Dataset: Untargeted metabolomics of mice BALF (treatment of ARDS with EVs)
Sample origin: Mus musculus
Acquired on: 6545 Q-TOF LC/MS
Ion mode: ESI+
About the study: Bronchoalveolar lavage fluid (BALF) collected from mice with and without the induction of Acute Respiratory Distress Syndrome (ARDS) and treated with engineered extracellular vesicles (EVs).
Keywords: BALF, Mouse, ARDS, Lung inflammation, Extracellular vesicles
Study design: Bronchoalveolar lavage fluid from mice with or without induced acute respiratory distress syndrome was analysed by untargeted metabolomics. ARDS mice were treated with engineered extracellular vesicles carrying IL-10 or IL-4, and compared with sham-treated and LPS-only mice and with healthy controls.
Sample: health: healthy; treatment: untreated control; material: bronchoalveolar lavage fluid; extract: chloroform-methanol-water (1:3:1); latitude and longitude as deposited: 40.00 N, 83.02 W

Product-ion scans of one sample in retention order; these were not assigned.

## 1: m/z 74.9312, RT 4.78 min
ABUNDANT (40-100%): 74.931. LESS ABUNDANT (10-40%): 75.028, 75.002. LOW ABUNDANCE (0-10%): 75.332, 75.100, 75.082, 75.040, 74.972.

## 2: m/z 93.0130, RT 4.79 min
ABUNDANT (40-100%): 93.012. LESS ABUNDANT (10-40%): 75.001. LOW ABUNDANCE (0-10%): 90.998, 84.962, 61.027, 60.951.

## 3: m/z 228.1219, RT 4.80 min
ABUNDANT (40-100%): 228.123. LESS ABUNDANT (10-40%): 194.859, 191.860, 136.935. LOW ABUNDANCE (0-10%): 210.150, 194.887, 139.008, 84.958.

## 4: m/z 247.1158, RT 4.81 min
ABUNDANT (40-100%): 215.088. LESS ABUNDANT (10-40%): 247.113, 210.853, 196.970, 194.859, 186.955, 185.904, 182.934, 182.875, 97.013, 84.959, 70.027. LOW ABUNDANCE (0-10%): 226.898, 219.071, 216.822, 200.897, 196.915, 187.103, 182.961, 178.898, 170.928, 140.915, 136.932.

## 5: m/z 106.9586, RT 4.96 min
ABUNDANT (40-100%): 88.953, 77.018, 75.002, 74.931. LESS ABUNDANT (10-40%): 93.012, 89.022, 60.987, 59.007. LOW ABUNDANCE (0-10%): 93.998, 76.997, 70.977, 56.963.

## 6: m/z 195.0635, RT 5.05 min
ABUNDANT (40-100%): 84.961. LESS ABUNDANT (10-40%): 142.952. LOW ABUNDANCE (0-10%): 162.956, 150.973, 148.995, 148.956, 144.988, 130.946, 122.968, 118.946, 100.998, 74.934.

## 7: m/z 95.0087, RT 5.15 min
ABUNDANT (40-100%): 95.009. LESS ABUNDANT (10-40%): 92.992, 92.969. LOW ABUNDANCE (0-10%): 76.994, 76.963, 64.999.

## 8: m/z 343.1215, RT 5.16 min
ABUNDANT (40-100%): 209.027, 173.048. LESS ABUNDANT (10-40%): 324.870, 307.142, 275.075, 249.101, 208.951, 157.085, 140.986. LOW ABUNDANCE (0-10%): 324.840, 310.891, 306.840, 305.135, 292.882, 289.836, 288.891, 288.815, 260.931, 260.834, 256.874, 251.079, 233.857, 209.074, 180.814, 178.120, 148.077, 115.005, 80.946.

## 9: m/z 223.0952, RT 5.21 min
ABUNDANT (40-100%): 223.095, 172.931, 142.931, 101.015, 84.959. LESS ABUNDANT (10-40%): 201.944, 186.831, 178.899, 172.967, 160.960, 152.975, 136.934, 133.042, 116.112. LOW ABUNDANCE (0-10%): 190.944, 177.039, 152.869, 122.953.

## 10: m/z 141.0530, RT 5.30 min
ABUNDANT (40-100%): 78.983, 76.928, 55.054. LESS ABUNDANT (10-40%): 96.924, 95.087, 95.049, 95.008, 94.961, 94.897, 90.982, 83.085, 82.945, 56.965.

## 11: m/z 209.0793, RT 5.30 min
ABUNDANT (40-100%): 209.079, 145.904, 110.978, 100.972, 84.961, 61.011. LESS ABUNDANT (10-40%): 191.053, 190.996, 190.944, 164.928, 160.896, 148.109, 134.884, 131.012, 119.004, 108.916, 86.955. LOW ABUNDANCE (0-10%): 177.022, 145.930, 131.033, 119.964, 84.994.

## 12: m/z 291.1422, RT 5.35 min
ABUNDANT (40-100%): 259.117. LESS ABUNDANT (10-40%): 291.143. LOW ABUNDANCE (0-10%): 254.967, 245.924, 244.938, 241.027, 238.874, 226.905, 221.886, 220.883, 214.915, 205.871, 204.909, 194.908, 194.882, 190.915, 186.969, 183.071, 178.891, 173.052, 173.039, 170.962, 153.021, 152.948, 145.018, 112.994, 98.974, 84.958.

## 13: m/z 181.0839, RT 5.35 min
ABUNDANT (40-100%): 181.084, 162.873, 134.942, 118.974, 116.930, 84.960. LESS ABUNDANT (10-40%): 143.040, 134.890, 123.044, 121.025, 106.975, 93.012. LOW ABUNDANCE (0-10%): 162.921, 134.989, 124.150.

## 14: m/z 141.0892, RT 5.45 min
ABUNDANT (40-100%): 122.952, 79.011, 76.928, 58.953. LESS ABUNDANT (10-40%): 110.975, 110.957, 108.975, 108.926, 90.979, 74.931, 57.943, 55.054, 54.986. LOW ABUNDANCE (0-10%): 96.995, 89.014, 80.946, 74.954, 57.956.

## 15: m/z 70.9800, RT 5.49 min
ABUNDANT (40-100%): 70.981, 56.966.

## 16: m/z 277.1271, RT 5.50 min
ABUNDANT (40-100%): 259.116, 84.960. LESS ABUNDANT (10-40%): 277.127, 218.886, 215.086, 213.074, 212.968, 192.885, 183.964, 173.013, 124.992, 73.067. LOW ABUNDANCE (0-10%): 259.955, 244.916, 230.959, 227.902, 227.178, 217.014, 207.938, 198.979, 198.004, 194.911, 189.046, 164.923, 156.053, 145.016, 132.902.

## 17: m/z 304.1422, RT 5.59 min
ABUNDANT (40-100%): 304.143. LESS ABUNDANT (10-40%): 259.012. LOW ABUNDANCE (0-10%): 294.921, 289.717, 287.123, 286.926, 286.890, 286.067, 285.965, 285.925, 285.880, 281.096, 279.927, 272.914, 272.876, 271.917, 271.814, 271.007, 266.921, 266.892, 256.170, 243.033, 240.883, 197.013, 191.828.

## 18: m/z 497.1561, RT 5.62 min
ABUNDANT (40-100%): 277.099. LESS ABUNDANT (10-40%): 497.152, 233.069. LOW ABUNDANCE (0-10%): 460.839, 458.932, 437.137, 425.885, 284.948, 169.062, 145.017, 127.039.

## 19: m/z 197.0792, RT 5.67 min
ABUNDANT (40-100%): 178.980, 171.917, 164.981, 161.015, 146.958, 146.936, 142.934, 136.931, 58.960. LESS ABUNDANT (10-40%): 178.950, 178.910, 178.895, 164.937, 160.900, 160.876, 146.981, 146.917, 146.842, 131.010, 125.107, 109.014, 99.028, 88.979, 85.004, 84.959, 58.981, 56.963. LOW ABUNDANCE (0-10%): 150.911.

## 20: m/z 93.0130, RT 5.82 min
ABUNDANT (40-100%): 93.013. LESS ABUNDANT (10-40%): 75.002. LOW ABUNDANCE (0-10%): 90.999, 84.956, 74.933, 64.979, 60.989, 60.952.

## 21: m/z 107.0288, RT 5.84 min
ABUNDANT (40-100%): 75.005, 74.931, 59.007. LESS ABUNDANT (10-40%): 89.020, 77.015. LOW ABUNDANCE (0-10%): 78.985, 74.961, 68.981.

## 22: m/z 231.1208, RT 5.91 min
ABUNDANT (40-100%): 231.119. LESS ABUNDANT (10-40%): 214.146, 198.941, 195.019, 194.924, 189.024, 182.981, 181.904, 180.923, 166.960, 84.960. LOW ABUNDANCE (0-10%): 212.950, 199.216, 198.865, 185.164, 184.860, 182.937, 167.068, 158.866, 154.932, 152.897, 150.964, 138.934, 118.084.

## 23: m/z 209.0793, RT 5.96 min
ABUNDANT (40-100%): 209.082, 181.926, 170.932, 84.959. LESS ABUNDANT (10-40%): 180.917, 180.139, 172.911, 130.960, 128.965, 111.005, 102.970. LOW ABUNDANCE (0-10%): 178.917, 176.962, 173.210, 172.958, 165.920, 84.985.

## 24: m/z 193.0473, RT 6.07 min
ABUNDANT (40-100%): 84.959. LESS ABUNDANT (10-40%): 175.039, 174.972, 171.036, 160.980, 160.938, 147.049, 133.910, 131.031, 116.961, 114.967, 103.021, 93.012. LOW ABUNDANCE (0-10%): 193.048, 183.863, 161.017, 154.970, 142.952, 128.964, 106.073.

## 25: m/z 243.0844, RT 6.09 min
ABUNDANT (40-100%): 243.085, 200.900, 84.960. LESS ABUNDANT (10-40%): 224.999, 210.902, 206.924, 194.965, 192.938, 160.977, 156.104, 129.015, 122.978, 111.048, 102.055. LOW ABUNDANCE (0-10%): 225.037, 224.936, 212.120, 212.106, 200.944, 200.927, 199.091, 178.946, 178.931, 167.000, 164.963, 162.981, 97.986, 74.931.

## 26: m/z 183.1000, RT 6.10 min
ABUNDANT (40-100%): 183.100. LESS ABUNDANT (10-40%): 136.933. LOW ABUNDANCE (0-10%): 173.945, 165.032, 164.930, 164.897, 159.986, 154.973, 150.990, 150.930, 139.058, 138.972, 116.988, 60.959.

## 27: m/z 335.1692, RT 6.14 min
ABUNDANT (40-100%): 335.170, 303.144. LESS ABUNDANT (10-40%): 259.116. LOW ABUNDANCE (0-10%): 304.142, 302.924, 299.893, 298.856, 289.030, 288.847, 284.912, 270.910, 268.846, 266.898, 260.863, 257.854, 248.860, 209.052, 205.023, 183.030, 182.976, 175.006, 171.062, 132.078, 84.078.

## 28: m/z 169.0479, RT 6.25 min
ABUNDANT (40-100%): 136.932. LESS ABUNDANT (10-40%): 119.008, 118.921. LOW ABUNDANCE (0-10%): 151.023, 138.044, 137.174, 133.030, 122.949, 119.084, 103.016, 102.996, 99.972, 96.999, 95.007, 90.949, 60.986.

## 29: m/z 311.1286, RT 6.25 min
ABUNDANT (40-100%): 198.044. LESS ABUNDANT (10-40%): 246.951. LOW ABUNDANCE (0-10%): 274.923, 251.029, 246.829, 242.946, 234.916, 218.997, 217.864, 210.850, 208.097, 199.056, 198.210, 194.873, 184.913, 118.125, 84.958, 83.021, 82.943.

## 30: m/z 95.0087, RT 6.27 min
ABUNDANT (40-100%): 76.999, 62.985. LESS ABUNDANT (10-40%): 81.967, 75.004, 65.926, 64.999, 60.982. LOW ABUNDANCE (0-10%): 76.931, 71.962, 56.989.

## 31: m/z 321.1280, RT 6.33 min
ABUNDANT (40-100%): 321.128, 277.096, 233.070, 189.044. LESS ABUNDANT (10-40%): 303.141, 231.056, 145.015. LOW ABUNDANCE (0-10%): 319.105, 288.918, 264.928, 259.087, 257.096, 256.910, 256.888, 252.898, 250.904, 220.886, 217.104, 215.060, 214.989, 203.054, 190.049, 171.034, 100.989.

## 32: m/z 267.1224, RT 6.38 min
ABUNDANT (40-100%): 267.120, 209.078, 179.104. LESS ABUNDANT (10-40%): 249.105, 230.949, 220.885, 212.946, 200.958, 195.908, 194.965, 136.930. LOW ABUNDANCE (0-10%): 249.916, 249.827, 248.813, 216.951, 210.950, 191.065, 188.932, 176.104, 174.879, 146.062, 144.995, 123.044, 120.078, 118.916, 99.044.

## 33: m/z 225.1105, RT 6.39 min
ABUNDANT (40-100%): 225.110. LESS ABUNDANT (10-40%): 192.940. LOW ABUNDANCE (0-10%): 215.918, 209.004, 207.064, 206.989, 206.959, 206.923, 206.889, 193.030, 193.003, 171.003, 165.020, 131.946, 58.909.

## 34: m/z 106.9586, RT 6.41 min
ABUNDANT (40-100%): 106.958, 88.952, 74.931. LESS ABUNDANT (10-40%): 89.020, 77.019, 75.001, 58.958. LOW ABUNDANCE (0-10%): 59.005.

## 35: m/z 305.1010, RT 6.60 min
ABUNDANT (40-100%): 287.110, 273.130, 272.854, 263.130, 259.080, 218.879, 169.071, 154.920, 136.078. LESS ABUNDANT (10-40%): 273.858, 254.914, 240.862, 237.075, 233.068, 232.842, 229.070, 227.053, 226.933, 224.870, 217.176, 216.119, 208.928, 184.956, 175.034, 166.888, 165.135, 100.990, 84.959.

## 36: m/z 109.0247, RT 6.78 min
ABUNDANT (40-100%): 109.024. LESS ABUNDANT (10-40%): 79.015, 76.929. LOW ABUNDANCE (0-10%): 107.007, 96.997, 92.980.

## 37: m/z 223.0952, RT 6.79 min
ABUNDANT (40-100%): 182.010, 161.029, 84.960. LESS ABUNDANT (10-40%): 205.982, 204.914, 194.872, 181.943, 178.124, 174.055, 172.955, 161.007, 153.891, 152.879, 120.985, 76.929. LOW ABUNDANCE (0-10%): 191.184, 182.040, 162.943, 161.063.

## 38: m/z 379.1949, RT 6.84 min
ABUNDANT (40-100%): 379.195, 347.169. LESS ABUNDANT (10-40%): 273.876. LOW ABUNDANCE (0-10%): 361.786, 329.939, 311.837, 303.138, 301.840, 300.897, 296.875, 264.904, 199.942, 199.094, 173.101, 156.098.

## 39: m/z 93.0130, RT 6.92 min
ABUNDANT (40-100%): 93.013. LESS ABUNDANT (10-40%): 84.958, 75.001, 60.952. LOW ABUNDANCE (0-10%): 75.035, 74.931, 67.983.

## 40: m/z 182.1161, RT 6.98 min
ABUNDANT (40-100%): 182.115. LOW ABUNDANCE (0-10%): 165.090, 164.055, 150.933, 136.934, 136.000, 135.981, 135.939, 119.984, 117.085, 102.949.

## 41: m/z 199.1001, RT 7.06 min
ABUNDANT (40-100%): 166.959, 148.957, 120.954, 84.959. LESS ABUNDANT (10-40%): 199.103, 152.905, 140.953, 137.033, 135.952, 125.096, 122.968, 93.068, 55.052. LOW ABUNDANCE (0-10%): 180.977, 156.971, 150.959, 138.965, 132.954, 113.005, 102.943, 100.992, 97.064.

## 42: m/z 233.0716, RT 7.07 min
ABUNDANT (40-100%): 187.064, 129.023, 70.981. LESS ABUNDANT (10-40%): 233.071, 196.896, 186.979, 182.978, 156.916, 155.029, 136.931, 125.025, 98.976, 97.033, 96.996, 84.958. LOW ABUNDANCE (0-10%): 214.904, 205.177, 188.126, 184.927, 183.015, 143.039, 139.058, 130.959, 130.942, 123.014, 112.988, 91.015, 71.007.

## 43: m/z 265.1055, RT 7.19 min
ABUNDANT (40-100%): 265.105. LESS ABUNDANT (10-40%): 228.901, 219.029, 214.914, 177.087, 177.056, 155.042, 84.962. LOW ABUNDANCE (0-10%): 234.841, 230.885, 221.018, 219.101, 218.957, 215.944, 214.935, 210.892, 200.956, 198.994, 198.973, 188.970, 188.913, 186.929, 183.196, 172.934, 136.930, 76.927, 74.930.

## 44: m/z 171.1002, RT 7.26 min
ABUNDANT (40-100%): 171.096, 138.962. LESS ABUNDANT (10-40%): 153.028, 152.978, 134.937, 126.966, 126.091, 122.969, 121.007, 100.971, 69.067. LOW ABUNDANCE (0-10%): 104.959.

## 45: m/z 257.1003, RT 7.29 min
ABUNDANT (40-100%): 257.102. LESS ABUNDANT (10-40%): 206.965, 188.930, 155.130, 129.053. LOW ABUNDANCE (0-10%): 238.861, 220.935, 220.889, 218.938, 213.100, 210.933, 206.934, 205.915, 200.952, 192.904, 188.864, 178.957, 163.958, 162.892, 97.026, 84.963, 57.031.

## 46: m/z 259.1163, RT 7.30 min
ABUNDANT (40-100%): 259.117, 84.960. LESS ABUNDANT (10-40%): 240.948, 240.139, 222.918, 208.964, 194.861, 56.964. LOW ABUNDANCE (0-10%): 241.195, 214.918, 212.853, 208.937, 208.908, 194.955, 194.936, 194.909, 182.027, 177.906, 161.965, 61.025.

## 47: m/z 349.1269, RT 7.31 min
ABUNDANT (40-100%): 331.136, 312.907, 304.897, 303.825, 285.134, 267.860, 189.043. LESS ABUNDANT (10-40%): 303.113, 299.897, 284.985, 281.898, 269.951, 263.897, 252.933, 233.069, 225.091, 213.844, 205.044, 161.030, 119.093, 118.086, 55.052. LOW ABUNDANCE (0-10%): 303.900, 299.974, 298.862, 267.932.

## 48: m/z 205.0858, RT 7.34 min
ABUNDANT (40-100%): 205.085, 187.003. LESS ABUNDANT (10-40%): 186.967, 172.985. LOW ABUNDANCE (0-10%): 190.905, 188.952, 188.087, 186.931, 185.959, 184.961, 172.914, 169.050, 168.989, 168.956.

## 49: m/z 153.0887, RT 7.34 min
ABUNDANT (40-100%): 88.952. LESS ABUNDANT (10-40%): 125.968, 121.005, 120.956, 105.009, 104.959, 60.950. LOW ABUNDANCE (0-10%): 142.945, 136.933, 134.969, 124.952, 102.939, 84.961, 72.986.

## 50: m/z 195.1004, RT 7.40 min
ABUNDANT (40-100%): 84.961. LESS ABUNDANT (10-40%): 195.098, 148.960, 118.948, 79.014. LOW ABUNDANCE (0-10%): 177.148, 177.129, 177.036, 158.898, 150.869, 149.054, 147.019, 137.097, 134.945, 134.092, 132.966, 130.962, 130.905, 116.991, 68.981, 58.064.

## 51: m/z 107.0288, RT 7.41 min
ABUNDANT (40-100%): 75.003, 74.931, 59.007. LESS ABUNDANT (10-40%): 88.954, 77.020. LOW ABUNDANCE (0-10%): 89.020, 84.960, 78.923, 68.978, 66.980, 58.961.
